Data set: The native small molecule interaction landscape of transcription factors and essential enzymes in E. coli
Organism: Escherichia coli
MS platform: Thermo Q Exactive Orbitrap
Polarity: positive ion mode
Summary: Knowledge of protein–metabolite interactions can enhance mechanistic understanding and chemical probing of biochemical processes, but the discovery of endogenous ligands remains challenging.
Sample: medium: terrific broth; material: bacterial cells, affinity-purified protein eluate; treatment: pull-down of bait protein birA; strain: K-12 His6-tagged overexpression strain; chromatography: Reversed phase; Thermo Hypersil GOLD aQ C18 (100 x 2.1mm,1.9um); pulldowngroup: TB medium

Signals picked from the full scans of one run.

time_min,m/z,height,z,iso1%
0.13,154.003,2.6e4,-,-
0.16,147.008,3.8e4,-,-
0.16,229.121,3.3e4,-,-
0.18,319.167,4.1e4,-,-
0.22,309.168,4.4e4,-,-
0.22,117.986,3.2e4,-,-
0.22,430.947,3.0e4,-,-
0.24,204.246,3.6e4,-,-
0.24,378.101,3.5e4,-,-
0.26,200.077,3.3e4,-,-
0.28,367.148,3.8e4,-,-
0.28,246.077,3.8e4,-,-
0.28,196.069,3.3e4,-,-
0.35,496.918,3.6e4,-,-
0.37,241.231,3.9e4,-,-
0.39,224.881,3.7e4,-,-
0.41,1391.366,3.3e4,-,-
0.43,214.034,4.8e4,-,-
0.46,247.860,4.7e4,-,-
0.46,414.106,3.3e4,-,-
0.46,378.999,2.6e4,-,-
0.48,147.008,3.6e4,-,-
0.48,142.016,3.2e4,-,-
0.48,188.018,2.2e4,-,-
0.50,280.087,4.5e4,-,-
0.50,248.858,3.7e4,-,-
0.50,162.906,3.3e4,-,-
0.50,704.800,2.7e4,-,-
0.52,365.192,4.8e4,-,-
0.56,323.172,3.8e4,-,-
0.61,139.987,3.5e4,-,-
0.65,258.223,6.6e4,-,-
0.65,364.148,3.0e4,-,-
0.67,367.148,3.9e4,-,-
0.67,105.131,2.5e4,-,-
0.69,238.245,4.6e4,-,-
0.69,365.147,3.2e4,-,-
0.71,414.106,3.5e4,-,-
0.71,234.041,2.8e4,-,-
0.73,415.131,6.3e4,-,-
0.73,443.973,5.0e4,-,-
0.73,319.167,4.1e4,-,-
0.73,246.076,4.1e4,-,-
0.73,363.183,3.1e4,-,-
0.76,218.051,3.0e4,-,-
0.78,403.175,5.0e4,-,-
0.78,378.998,3.4e4,-,-
0.78,144.138,3.1e4,-,-
0.78,196.070,2.9e4,-,-
0.82,350.158,5.7e4,-,-
0.82,117.986,2.3e4,-,-
0.84,265.707,3.5e4,-,-
0.84,118.259,2.7e4,-,-
1.22,476.032,5.9e4,-,-
1.28,288.065,6.1e4,-,-
1.30,1406.947,6.7e4,-,-
1.30,146.153,5.6e4,-,-
1.30,184.188,5.4e4,-,-
1.36,1391.374,6.7e4,-,-
1.38,322.037,5.0e4,-,-
1.40,159.149,6.7e4,-,-
1.40,553.129,5.3e4,-,-
1.48,117.986,6.4e4,-,-
1.48,341.995,5.1e4,-,-
1.48,407.967,4.4e4,-,-
1.52,575.111,6.8e4,-,-
1.52,302.004,6.2e4,-,-
1.54,258.216,4.9e4,-,-
1.54,118.020,3.6e4,-,-
1.56,111.065,5.3e4,-,-
1.58,413.264,3.3e4,-,-
1.60,319.189,6.3e4,-,-
1.62,204.251,5.8e4,-,-
1.62,202.216,3.9e4,-,-
1.62,164.920,3.3e4,-,-
1.71,128.992,3.8e4,-,-
1.73,709.184,5.0e4,-,-
1.73,353.035,4.4e4,-,-
1.75,162.148,4.0e4,-,-
1.83,381.876,5.2e4,-,-
1.88,180.901,3.6e4,-,-
1.88,143.154,3.4e4,-,-
1.90,134.117,4.4e4,-,-
1.94,222.889,3.9e4,-,-
1.94,170.950,3.3e4,-,-
1.96,117.959,4.3e4,-,-
1.96,327.855,4.3e4,-,-
1.98,224.257,4.1e4,-,-
1.98,367.148,3.0e4,-,-
2.00,687.960,3.8e4,-,-
2.03,274.917,4.3e4,-,-
2.03,240.221,4.0e4,-,-
2.05,196.070,5.2e4,-,-
2.07,198.039,3.4e4,-,-
2.09,396.847,6.5e4,-,-
2.09,132.138,5.6e4,-,-
2.09,170.177,5.1e4,-,-
2.09,877.817,4.1e4,-,-
2.11,146.925,5.2e4,-,-
2.11,222.962,3.9e4,-,-
2.13,134.117,4.5e4,-,-
2.13,519.996,3.5e4,-,-
2.13,112.073,3.0e4,-,-
2.15,462.818,4.1e4,-,-
2.18,202.216,4.8e4,-,-
2.18,204.246,4.6e4,-,-
2.20,279.264,6.7e4,-,-
2.20,158.985,5.4e4,-,-
2.20,319.188,4.8e4,-,-
2.20,180.901,4.1e4,-,-
2.20,502.811,3.6e4,-,-
2.20,160.901,2.9e4,-,-
2.22,709.185,5.9e4,-,-
2.24,220.246,6.7e4,-,-
2.28,156.918,3.8e4,-,-
2.28,581.996,2.8e4,-,-
2.28,116.107,2.6e4,-,-
2.30,222.889,4.4e4,-,-
2.33,218.045,4.9e4,-,-
2.35,202.083,4.6e4,-,-
2.35,295.168,3.9e4,-,-
2.39,134.972,3.3e4,-,-
2.41,203.243,6.5e4,-,-
2.41,204.251,5.2e4,-,-
2.43,146.153,5.7e4,-,-
2.45,139.987,5.1e4,-,-
2.45,263.069,4.9e4,-,-
2.50,242.028,6.1e4,-,-
2.50,201.069,4.3e4,-,-
2.50,219.085,3.7e4,-,-
2.52,498.014,5.0e4,-,-
2.54,222.962,5.6e4,-,-
2.58,363.196,3.6e4,-,-
2.60,118.259,4.0e4,-,-
2.60,234.076,3.3e4,-,-
2.62,134.117,5.0e4,-,-
2.65,235.139,6.8e4,-,-
2.65,217.084,5.6e4,-,-
2.65,575.916,5.3e4,-,-
2.65,319.188,4.9e4,-,-
2.65,294.170,3.7e4,-,-
2.65,317.218,3.3e4,-,-
2.67,258.023,4.6e4,-,-
2.67,319.258,3.5e4,-,-
2.67,198.039,3.4e4,-,-
2.69,338.009,5.2e4,-,-
2.69,159.149,3.6e4,-,-
2.75,176.057,4.4e4,-,-
2.75,194.048,4.2e4,-,-
2.75,295.168,4.0e4,-,-
2.75,339.007,3.8e4,-,-
2.77,192.052,6.3e4,-,-
2.77,121.130,3.1e4,-,-
2.80,273.035,4.4e4,-,-
2.80,219.085,4.0e4,-,-
2.84,200.980,6.1e4,-,-
2.84,302.228,4.6e4,-,-
2.84,116.107,2.4e4,-,-
2.86,201.069,4.3e4,-,-
2.86,134.972,3.2e4,-,-
2.88,180.101,3.9e4,-,-
2.90,233.043,5.0e4,-,-
2.92,303.103,6.5e4,-,-
2.94,415.131,4.0e4,-,-
2.94,314.902,3.4e4,-,-
2.97,159.149,4.2e4,-,-
2.99,298.215,3.6e4,-,-
3.01,132.157,2.7e4,-,-
3.05,118.259,3.6e4,-,-
3.07,250.890,5.0e4,-,-
3.18,234.076,5.3e4,-,-
3.22,302.034,4.5e4,-,-
3.22,187.113,3.2e4,-,-
3.27,152.070,5.9e4,-,-
3.27,117.986,4.0e4,-,-
3.29,575.111,5.3e4,-,-
3.31,302.218,4.4e4,-,-
3.33,563.960,5.4e4,-,-
3.33,350.158,5.1e4,-,-
3.35,338.009,4.0e4,-,-
3.37,159.149,4.7e4,-,-
3.39,375.139,3.8e4,-,-
3.41,279.264,3.4e4,-,-
3.41,399.160,3.3e4,-,-
3.46,402.295,4.9e4,-,-
3.46,196.070,3.4e4,-,-
3.48,180.101,4.3e4,-,-
3.50,469.276,4.2e4,-,-
3.52,372.285,5.7e4,-,-
3.54,302.034,5.0e4,-,-
3.54,224.257,3.6e4,-,-
3.54,152.070,3.4e4,-,-
3.56,338.009,3.7e4,-,-
3.59,240.221,4.5e4,-,-
3.61,235.144,6.8e4,-,-
3.63,155.117,4.0e4,-,-
3.63,151.131,3.9e4,-,-
3.67,341.996,5.0e4,-,-
3.71,252.119,5.9e4,-,-
3.71,329.244,4.5e4,-,-
3.73,202.216,5.5e4,-,-
3.78,118.259,4.5e4,-,-
3.80,292.180,5.3e4,-,-
3.82,139.987,5.8e4,-,-
3.82,144.138,5.7e4,-,-
3.82,381.190,5.5e4,-,-
3.82,302.004,4.4e4,-,-
3.84,367.148,5.3e4,-,-
3.88,220.246,6.5e4,-,-
3.88,364.188,5.7e4,-,-
3.88,404.179,4.3e4,-,-
3.88,317.218,3.9e4,-,-
3.88,279.264,3.6e4,-,-
3.90,375.266,3.7e4,-,-
3.95,137.115,6.0e4,-,-
3.95,232.087,3.3e4,-,-
3.97,159.149,3.5e4,-,-
4.01,204.251,6.1e4,-,-
4.01,319.167,4.5e4,-,-
4.03,180.101,5.0e4,-,-
4.08,152.070,4.3e4,-,-
4.10,338.009,4.0e4,-,-
4.12,241.230,4.9e4,-,-
4.18,139.987,4.1e4,-,-
4.22,377.178,5.9e4,-,-
4.22,436.014,5.7e4,-,-
4.22,520.291,4.9e4,-,-
4.22,181.100,4.6e4,-,-
4.25,709.185,5.5e4,-,-
4.25,184.888,3.3e4,-,-
4.29,468.331,3.6e4,-,-
4.31,553.129,6.7e4,-,-
4.33,509.140,5.4e4,-,-
4.35,118.093,4.5e4,-,-
4.35,381.190,4.4e4,-,-
4.37,204.251,5.7e4,-,-
4.40,459.111,4.5e4,-,-
4.40,152.070,3.8e4,-,-
4.42,199.073,4.9e4,-,-
4.42,169.133,4.3e4,-,-
4.42,436.014,4.0e4,-,-
4.44,309.168,5.5e4,-,-
4.44,240.221,4.6e4,-,-
4.44,286.247,4.3e4,-,-
4.46,575.111,4.5e4,-,-
4.46,317.210,4.1e4,-,-
4.48,367.148,5.1e4,-,-
4.48,404.178,4.3e4,-,-
4.50,186.911,3.7e4,-,-
4.57,118.020,3.9e4,-,-
4.59,292.180,6.3e4,-,-
4.63,319.167,4.4e4,-,-
4.65,309.168,5.2e4,-,-
4.65,181.100,3.5e4,-,-
4.69,341.996,5.4e4,-,-
4.71,329.246,6.2e4,-,-
4.74,158.985,5.6e4,-,-
4.78,404.179,6.0e4,-,-
4.78,118.020,3.3e4,-,-
4.80,118.259,4.8e4,-,-
4.80,255.219,4.3e4,-,-
4.80,436.015,3.6e4,-,-
4.82,317.210,6.6e4,-,-
4.82,575.111,4.5e4,-,-
4.88,180.101,5.2e4,-,-
4.88,117.986,4.5e4,-,-
4.95,181.131,4.3e4,-,-
4.97,509.140,5.8e4,-,-
4.99,493.407,5.4e4,-,-
5.03,144.927,4.9e4,-,-
5.03,309.167,4.3e4,-,-
5.05,274.909,5.8e4,-,-
5.05,224.257,3.2e4,-,-
5.08,317.218,6.2e4,-,-
5.08,192.174,5.9e4,-,-
5.08,341.995,4.5e4,-,-
5.12,459.111,6.3e4,-,-
5.14,317.210,5.4e4,-,-
5.14,240.221,4.7e4,-,-
5.14,105.132,3.3e4,-,-
5.20,324.169,6.7e4,-,-
5.22,202.216,5.7e4,-,-
5.27,514.252,5.7e4,-,-
5.29,877.818,5.5e4,-,-
5.31,152.070,4.4e4,-,-
5.33,342.197,6.0e4,-,-
5.37,160.133,6.3e4,-,-
5.37,381.190,5.7e4,-,-
5.37,132.138,5.3e4,-,-
5.41,377.178,5.9e4,-,-
5.41,126.127,5.1e4,-,-
5.41,105.132,3.4e4,-,-
5.50,317.210,6.2e4,-,-
5.50,180.101,4.5e4,-,-
5.52,241.230,5.3e4,-,-
5.52,118.259,5.1e4,-,-
5.54,152.070,4.5e4,-,-
5.61,117.986,6.8e4,-,-
5.65,326.053,5.2e4,-,-
5.67,525.083,5.1e4,-,-
5.71,168.945,5.6e4,-,-
5.73,877.817,5.2e4,-,-
5.73,118.020,4.5e4,-,-
5.75,329.246,5.3e4,-,-
5.77,204.250,6.0e4,-,-
5.77,341.995,5.9e4,-,-
5.77,181.131,5.0e4,-,-
5.77,137.115,4.6e4,-,-
5.86,156.990,6.0e4,-,-
5.86,208.938,5.9e4,-,-
5.88,364.187,5.1e4,-,-
5.90,241.230,4.8e4,-,-
5.90,118.165,4.0e4,-,-
6.05,132.138,6.5e4,-,-
6.05,121.130,4.2e4,-,-
6.13,152.070,6.6e4,-,-
6.13,204.251,4.7e4,-,-
6.22,164.143,6.1e4,-,-
6.24,118.151,5.0e4,-,-
6.26,121.130,6.4e4,-,-
6.34,329.246,6.1e4,-,-
6.39,877.818,6.4e4,-,-
6.47,357.144,5.2e4,-,-
6.49,241.230,6.3e4,-,-
6.51,375.129,4.9e4,-,-
6.57,186.221,6.1e4,-,-
6.63,232.087,5.8e4,-,-
6.63,317.218,5.0e4,-,-
6.76,118.020,6.1e4,-,-
6.84,401.108,6.2e4,-,-
6.88,121.130,6.7e4,-,-
7.07,401.108,6.5e4,-,-
